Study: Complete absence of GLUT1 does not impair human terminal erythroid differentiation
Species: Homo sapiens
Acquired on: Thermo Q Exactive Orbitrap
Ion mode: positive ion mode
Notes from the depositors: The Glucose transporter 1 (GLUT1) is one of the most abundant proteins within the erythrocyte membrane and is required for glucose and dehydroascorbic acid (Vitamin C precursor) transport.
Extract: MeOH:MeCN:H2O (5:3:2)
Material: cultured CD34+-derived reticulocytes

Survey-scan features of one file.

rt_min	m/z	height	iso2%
2.67	237.112	3.9e4	-
2.67	421.352	2.1e4	-
2.67	239.149	1.3e4	-
2.67	464.431	1.2e4	-
2.67	566.322	8.6e3	-
2.67	199.094	7.9e3	-
2.68	355.281	2.0e5	-
2.68	350.326	1.8e5	-
2.68	377.326	1.1e5	-
2.68	311.255	9.0e4	-
2.68	333.300	8.1e4	-
2.68	107.071	3.2e4	-
2.68	520.339	2.5e4	-
2.68	334.331	2.1e4	-
2.68	544.339	1.9e4	-
2.68	130.086	1.0e4	-
2.68	252.876	8.0e3	-
2.69	575.105	2.3e5	36
2.69	355.069	2.0e5	18
2.69	519.138	1.3e5	29
2.69	297.082	7.6e4	-
2.69	248.059	5.6e4	-
2.69	281.051	5.0e4	-
2.69	224.063	4.6e4	-
2.69	445.119	4.3e4	26
2.69	315.093	2.9e4	-
2.69	308.025	1.8e4	-
2.69	375.095	1.8e4	-
2.69	580.360	1.7e4	-
2.69	299.079	1.2e4	-
2.69	408.331	1.1e4	-
2.69	167.055	7.3e3	-
2.69	204.123	6.4e3	-
2.69	532.339	1.9e4	-
2.69	257.168	6.7e3	-
2.69	144.102	6.1e3	-
2.70	351.330	4.2e4	-
2.70	560.335	2.3e4	-
2.70	334.303	2.2e4	-
2.70	289.273	1.9e4	-
